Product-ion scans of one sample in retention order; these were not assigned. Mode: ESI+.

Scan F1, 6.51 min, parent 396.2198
[105.0350,11]
[106.0338,15]
[123.0411,9]
[129.0531,10]
[177.0885,100]
[178.0912,23]
[195.1203,11]
[271.1521,9]
[377.3261,9]
[378.3246,8]

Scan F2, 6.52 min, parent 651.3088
[102.0661,12]
[108.0847,11]
[117.0883,17]
[124.0786,13]
[133.0834,21]
[177.1095,35]
[221.1389,15]
[337.1016,100]
[338.1045,17]
[648.9241,12]

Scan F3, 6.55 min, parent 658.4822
[108.0834,42]
[124.0792,74]
[133.0834,94]
[146.0914,93]
[175.1324,58]
[177.1101,100]
[199.1238,52]
[221.1350,71]
[265.1638,57]
[641.4820,61]

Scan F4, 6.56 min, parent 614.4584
[102.0670,85]
[117.0918,64]
[133.0841,100]
[146.0899,33]
[177.0885,41]
[177.1096,48]
[199.1217,42]
[221.1362,43]
[337.1060,54]
[597.4528,78]

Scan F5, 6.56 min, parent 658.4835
[102.0663,27]
[115.0720,30]
[117.0911,26]
[133.0843,100]
[146.0919,33]
[168.1063,25]
[175.1297,63]
[177.1093,93]
[221.1355,49]
[265.1623,42]

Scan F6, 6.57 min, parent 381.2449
[195.1217,100]
[196.1252,42]
[227.0966,60]
[239.1265,45]
[241.1180,58]
[274.0881,47]
[328.1068,43]
[363.3051,57]
[364.3122,45]
[366.1873,45]

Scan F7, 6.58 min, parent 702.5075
[117.0889,39]
[124.0790,51]
[133.0840,100]
[146.0912,30]
[168.1051,35]
[177.1104,88]
[221.1361,64]
[265.1633,30]
[365.1350,56]
[685.5099,64]

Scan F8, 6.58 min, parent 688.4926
[102.0654,24]
[117.0885,29]
[124.0792,24]
[133.0847,100]
[168.1056,33]
[177.1092,96]
[199.1223,35]
[221.1361,53]
[265.1640,26]
[671.4920,69]

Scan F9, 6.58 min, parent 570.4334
[117.0889,18]
[133.0843,32]
[177.1095,55]
[221.1337,22]
[327.2061,19]
[371.2264,45]
[480.8014,20]
[538.3322,21]
[553.4298,100]
[554.4347,42]

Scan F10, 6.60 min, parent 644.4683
[117.0903,32]
[124.0782,54]
[133.0844,88]
[146.0915,35]
[155.0984,39]
[177.0877,31]
[177.1103,80]
[221.1343,50]
[627.4669,100]
[628.4705,41]

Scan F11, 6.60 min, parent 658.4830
[102.0671,33]
[133.0849,73]
[146.0917,34]
[155.0996,29]
[166.0902,28]
[177.1095,74]
[221.1379,58]
[561.3953,37]
[641.4813,100]
[642.4847,28]

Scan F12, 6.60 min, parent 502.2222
[105.0311,34]
[106.0357,6]
[123.0406,8]
[163.0734,100]
[164.0771,9]
[177.0888,31]
[363.1764,22]
[365.1420,5]
[377.2000,6]
[497.9626,5]

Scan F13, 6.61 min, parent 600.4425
[133.0839,58]
[168.1061,13]
[175.0966,18]
[177.1091,38]
[221.1375,36]
[301.2688,24]
[365.1345,19]
[415.2525,18]
[583.4366,100]
[584.4393,35]

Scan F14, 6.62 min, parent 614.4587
[124.0796,19]
[133.0841,61]
[177.1108,67]
[178.1143,20]
[265.1606,18]
[309.1951,18]
[315.2883,17]
[415.2523,34]
[597.4554,100]
[598.4576,41]

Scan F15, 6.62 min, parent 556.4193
[133.0855,28]
[177.1094,17]
[201.1100,33]
[221.1357,19]
[273.1682,23]
[328.1863,27]
[371.2230,16]
[401.2165,22]
[539.4120,100]
[540.4140,28]

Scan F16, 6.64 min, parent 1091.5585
[111.0421,34]
[201.1105,100]
[255.1557,18]
[273.1679,70]
[401.2156,29]
[473.2710,40]
[673.3784,21]
[1001.5265,19]
[1073.5878,39]
[1074.5918,24]

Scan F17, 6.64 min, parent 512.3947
[133.0844,12]
[177.1098,20]
[221.1361,9]
[257.2434,13]
[301.2719,12]
[327.1983,24]
[406.2427,9]
[407.3335,6]
[495.3865,100]
[496.3898,26]

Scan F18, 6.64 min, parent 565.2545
[201.1096,88]
[221.1349,45]
[273.1657,100]
[275.0753,46]
[401.2200,53]
[448.2319,44]
[457.1687,78]
[557.7897,33]
[562.3965,35]
[563.3585,49]

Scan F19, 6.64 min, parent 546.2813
[111.0426,43]
[129.0536,30]
[201.1100,100]
[228.1344,27]
[273.1658,66]
[328.1851,47]
[401.2147,62]
[428.2377,21]
[428.7364,24]
[437.2452,26]

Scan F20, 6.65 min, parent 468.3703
[133.0843,30]
[177.1099,20]
[221.1357,11]
[257.2456,15]
[265.1581,6]
[283.1727,30]
[362.2218,6]
[451.3598,100]
[452.3633,39]
[453.3644,6]

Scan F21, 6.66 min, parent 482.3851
[133.0837,20]
[177.1116,11]
[195.1504,6]
[265.1582,6]
[283.1731,44]
[284.1766,8]
[315.2898,9]
[384.2274,6]
[465.3755,100]
[466.3826,29]

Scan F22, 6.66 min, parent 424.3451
[133.0840,17]
[177.1102,13]
[213.2182,8]
[221.1368,6]
[239.1459,45]
[240.1477,9]
[257.2453,8]
[301.2700,11]
[407.3338,100]
[408.3387,22]

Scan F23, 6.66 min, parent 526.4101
[113.1288,11]
[133.0844,17]
[177.1101,19]
[221.1379,14]
[315.2880,10]
[327.1995,49]
[328.2030,8]
[509.4030,100]
[510.4057,42]
[511.4097,8]

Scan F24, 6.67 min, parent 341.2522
[105.0315,24]
[146.0701,5]
[161.0934,20]
[162.0970,6]
[163.0732,100]
[164.0772,6]
[205.1205,24]

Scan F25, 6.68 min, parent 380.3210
[133.0842,23]
[151.0994,6]
[177.1107,20]
[195.1201,87]
[201.1110,8]
[257.2447,10]
[342.2652,7]
[363.3085,100]
[364.3117,41]
[365.3125,6]

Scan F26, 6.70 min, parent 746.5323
[117.0898,61]
[124.0802,32]
[133.0845,80]
[168.1027,36]
[175.0940,35]
[177.1107,85]
[199.1251,30]
[221.1354,64]
[729.5342,100]
[730.5393,50]

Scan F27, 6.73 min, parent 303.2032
[89.0210,7]
[99.0025,6]
[105.0296,6]
[145.0848,100]
[146.0846,17]
[159.1383,6]
[201.1459,23]
[215.1579,7]
[219.1586,7]
[276.1690,6]

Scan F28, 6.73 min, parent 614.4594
[117.0900,12]
[133.0845,29]
[177.1090,24]
[221.1354,23]
[271.2618,11]
[315.2841,14]
[325.1942,10]
[415.2502,26]
[597.4551,100]
[598.4578,28]

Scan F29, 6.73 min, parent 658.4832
[102.0662,19]
[117.0898,19]
[133.0842,64]
[155.0962,19]
[177.1095,34]
[190.1177,19]
[221.1367,36]
[265.1622,25]
[641.4813,100]
[642.4838,38]

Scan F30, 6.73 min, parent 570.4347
[133.0841,27]
[177.1088,18]
[221.1375,8]
[271.2607,8]
[315.2879,8]
[327.1980,7]
[371.2231,34]
[372.2276,9]
[553.4285,100]
[554.4319,37]

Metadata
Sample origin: Homo sapiens
Mass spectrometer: maXis
Material: skin swab
Study: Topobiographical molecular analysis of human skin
